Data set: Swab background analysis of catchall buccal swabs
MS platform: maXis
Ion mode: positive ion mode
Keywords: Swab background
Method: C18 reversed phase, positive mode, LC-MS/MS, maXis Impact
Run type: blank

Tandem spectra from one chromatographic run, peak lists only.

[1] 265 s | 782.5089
103.076 999
147.102 951
191.129 204
148.108 196
782.505 185
235.151 111
385.245 110
104.079 103
324.214 101
173.118 97

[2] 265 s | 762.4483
155.071 999
261.133 895
173.081 749
133.087 636
217.107 429
137.059 407
762.445 364
305.159 360
199.099 331
218.110 306

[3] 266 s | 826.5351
147.102 999
103.075 870
826.534 241
117.090 182
191.129 166
104.078 141
253.174 137
381.252 137
235.154 128
133.086 121

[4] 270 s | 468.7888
103.076 999
451.253 852
407.225 532
363.200 491
147.101 320
133.087 308
177.115 304
89.060 300
447.253 260
275.145 256

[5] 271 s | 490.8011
103.075 999
451.254 764
133.084 530
407.228 517
488.214 439
151.084 351
363.200 340
147.102 289
278.136 241
319.172 228

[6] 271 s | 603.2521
603.251 999
103.077 35
560.280 24
601.317 22
219.072 20
541.634 19
310.116 18
559.272 18
252.138 17
220.077 16

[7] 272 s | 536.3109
536.310 999
433.242 146
214.117 101
127.073 92
449.234 90
133.086 86
155.068 83
271.155 67
364.001 65
185.076 63

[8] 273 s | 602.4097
602.413 999
487.212 786
103.075 710
599.165 448
361.128 442
555.768 415
219.072 404
338.994 393
89.061 382
298.160 377

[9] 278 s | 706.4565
706.458 999
103.076 677
147.101 403
177.114 238
133.087 237
455.191 195
113.058 190
159.100 172
175.094 113
127.082 108

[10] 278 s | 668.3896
236.081 999
668.393 213
452.178 171
237.083 85
214.086 52
455.187 49
147.105 42

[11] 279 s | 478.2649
155.071 999
433.205 897
173.081 312
434.214 257
217.110 173
389.182 128
111.045 122
261.137 110
156.073 103
83.056 95

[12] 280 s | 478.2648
155.071 999
433.207 699
173.081 390
434.212 272
217.105 269
389.182 165
478.265 145
261.134 128
210.977 123
111.046 110

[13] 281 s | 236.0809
163.029 999
155.071 871
145.017 714
111.044 512
139.008 477
100.991 421
159.033 347
141.021 342
119.002 275
123.012 267

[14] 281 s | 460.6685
244.067 999
458.197 544
155.071 473
180.043 356
289.038 355
189.049 263
145.022 242
179.001 220
167.037 196
245.068 192

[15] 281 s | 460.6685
244.067 999
458.196 564
155.070 444
180.043 390
289.038 354
167.038 280
189.048 258
145.022 200
245.068 187
158.049 186

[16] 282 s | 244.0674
116.963 999
178.999 520
134.973 473
160.991 471
132.958 283
155.071 282
176.984 266
138.983 261
202.996 241
127.076 240

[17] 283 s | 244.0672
116.964 999
179.000 512
160.990 462
138.981 364
155.070 342
134.974 325
114.966 235
184.989 228
114.947 226
173.079 185

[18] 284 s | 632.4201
147.102 999
129.092 898
103.075 632
133.085 521
173.116 484
455.185 431
87.044 397
507.126 376
131.106 215
319.998 192

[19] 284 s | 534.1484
534.148 999
273.063 162
291.074 148
251.081 123
377.092 103
471.150 96
327.076 77
274.070 72
163.028 64
289.035 61

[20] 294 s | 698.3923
155.071 999
173.081 515
217.108 399
261.134 271
389.181 219
433.205 157
477.231 156
111.044 113
156.075 109
199.096 108

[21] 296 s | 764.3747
764.375 999
173.079 18
155.070 16

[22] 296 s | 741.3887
155.071 999
173.081 535
217.108 424
261.132 231
389.180 197
477.233 161
433.205 138
199.096 114
305.162 98
521.260 91

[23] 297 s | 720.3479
720.349 999
103.076 77
622.050 53
172.096 35
280.898 35
716.413 34
236.086 34
503.241 33
191.130 32
262.142 31

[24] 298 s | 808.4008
808.401 999
155.071 37
174.082 23
173.081 23
805.452 19
156.075 18
804.447 14
479.235 14
175.085 14
789.441 13

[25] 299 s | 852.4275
852.428 999
173.080 34
217.117 28
244.121 26
177.110 25
262.127 23
350.184 23
440.222 23
391.181 23
610.312 22

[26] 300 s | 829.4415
155.071 999
173.082 670
261.131 544
217.107 479
389.181 354
477.230 295
111.044 209
199.099 202
349.184 196
137.060 195

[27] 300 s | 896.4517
896.454 999
174.087 52
173.081 46
111.047 39
137.061 33
177.108 32
89.026 32
261.131 30
477.236 30
156.074 29

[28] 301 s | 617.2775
617.273 999
173.079 225
155.070 142
217.106 129
393.965 110
433.209 106
199.097 89
540.000 81
172.095 75
477.991 69

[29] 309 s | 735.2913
735.293 999
219.074 16
691.304 16
733.345 16
217.105 14
436.177 13
411.252 13
345.241 12
346.084 12
592.463 11

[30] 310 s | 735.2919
735.294 999
733.411 28
346.182 26
219.078 25
439.203 24
622.018 23
733.350 23
435.211 21
691.297 20
553.553 19
